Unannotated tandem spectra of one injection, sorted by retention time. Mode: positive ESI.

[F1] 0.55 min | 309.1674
275.0915;100% 181.0497;75% 225.0761;59% 231.0663;48% 260.0689;16% 129.0254;16% 276.0943;15% 275.0568;13% 173.0529;12% 242.0569;12% 220.0369;8% 203.0354;7% 151.0340;6% 182.0604;6% 202.1051;6% 153.0571;6% 226.0822;6% 232.0698;6% 122.0694;5% 187.0377;5% 215.0276;5% 263.0721;5% 164.0446;5% 221.0405;5% 214.0257;4% 123.0415;4% 277.0977;4% 293.0829;4%

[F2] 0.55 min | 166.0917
103.0526;100% 120.0789;74% 104.0566;19% 91.0532;13% 121.0819;10% 118.0600;5% 119.0696;4% 93.0713;4% 84.9587;3%

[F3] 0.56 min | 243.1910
197.0715;100% 215.0822;68% 102.0892;58% 170.0597;26% 198.0746;15% 202.1056;15% 170.1531;13% 158.0970;11% 145.0495;11% 156.1379;11% 179.0628;11% 181.0495;10% 81.0673;10% 146.9487;8% 128.1041;8% 179.1177;8% 207.1145;8% 123.0449;8% 100.0713;8% 120.0780;7% 151.0966;7% 108.0403;7% 216.0791;7% 209.1326;6% 214.0938;6% 156.0892;6% 216.1010;6% 223.0876;6%

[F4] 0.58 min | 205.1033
118.0643;100% 146.0606;66% 144.0798;60% 143.0734;55% 130.0645;34% 115.0537;30% 132.0788;28% 142.0649;28% 117.0565;19% 159.0905;19% 170.0564;17% 178.0504;17% 91.0545;16% 119.0672;14% 116.0529;11% 188.0683;9% 147.0614;7% 145.0845;7% 203.0598;6% 132.0424;6% 145.0630;5% 158.0790;4% 134.0605;4% 155.0587;4% 160.0815;4% 160.0418;3% 120.0823;3% 202.9622;3%

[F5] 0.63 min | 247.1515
146.0590;100% 118.0645;52% 188.0712;44% 144.0809;43% 170.0594;20% 147.0637;19% 143.0723;17% 142.0634;12% 115.0555;10% 119.0686;10% 146.0358;7% 189.0765;7% 91.0534;6% 160.0737;6% 171.0601;5% 126.9889;4% 130.0668;4% 117.0573;4% 162.0682;4% 147.0873;3%

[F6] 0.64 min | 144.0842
115.0535;100% 117.0576;84% 142.0649;28% 91.0510;17% 116.0589;17% 118.0695;16% 128.0561;12% 127.0530;11% 92.0541;10% 113.0282;7% 103.0569;6% 117.0351;5% 140.0497;5% 104.0507;4%

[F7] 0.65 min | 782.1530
144.0799;100% 622.0291;20% 145.0842;13% 161.1072;8%

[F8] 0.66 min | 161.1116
144.0802;100% 143.0725;68% 115.0528;25% 117.0650;24% 145.0822;14% 155.0590;11% 91.0508;7% 103.0526;6% 118.0704;5% 142.0646;5% 128.0463;5% 116.0519;3% 127.0498;3%

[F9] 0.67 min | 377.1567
243.0899;100% 172.0860;16% 244.0932;7% 355.1984;6% 331.2208;5% 190.0956;5% 198.0676;5% 335.1693;5% 144.0795;5% 216.0718;5% 337.1966;4% 251.0737;4% 371.9393;4% 131.9609;4% 197.0994;4% 193.0421;4% 375.2036;4% 339.2161;3% 359.1341;3% 133.9658;3% 96.0844;3% 334.1586;3% 212.1239;3% 213.0704;3% 228.9978;3% 333.1522;3% 176.0867;3% 151.9768;3%

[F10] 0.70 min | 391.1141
223.0605;100% 179.0336;17% 153.0203;16% 127.0375;13% 224.0673;11% 139.0383;10% 287.0526;7% 190.0635;6% 209.0436;6% 149.0194;5% 247.0614;5% 275.0522;5% 179.0685;5% 265.9433;5% 303.0502;5% 219.0652;5% 247.9368;5% 285.0444;4% 298.0495;4% 156.0889;4% 169.0643;4% 177.0510;4% 191.0631;4% 226.1087;4% 365.2008;4%

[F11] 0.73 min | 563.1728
147.0433;100% 231.0667;64% 139.0380;62% 107.0465;52% 287.0554;49% 273.0786;37% 189.0538;36% 255.0679;34% 167.0322;33% 291.0833;29% 245.0829;27% 179.0346;27% 119.0489;25% 171.0432;23% 123.0413;23% 227.0690;22% 243.0643;21% 275.0560;21% 151.0393;18% 145.0662;17% 257.0439;17% 233.0450;15% 285.0750;15% 393.0905;14% 409.0903;14% 207.0662;14% 191.0323;13% 288.0572;12%

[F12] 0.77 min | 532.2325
473.1449;100% 474.1487;26% 275.0892;23% 293.0807;12% 231.0621;11% 265.0834;9% 297.1156;9% 475.1534;8% 225.0786;7% 395.0384;7% 181.0513;7% 474.1049;6% 276.0970;6% 194.0815;6% 143.0316;5% 207.0642;5% 292.0690;5% 147.1200;5%

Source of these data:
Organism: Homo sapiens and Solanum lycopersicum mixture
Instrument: maXis
Sample: extract: 70/30 methanol/water, SPE Oasis HLB; material: mixture of human serum (NIST SRM 1950), human fecal extracts and tomato seedling extract; serum percent: 20
Study: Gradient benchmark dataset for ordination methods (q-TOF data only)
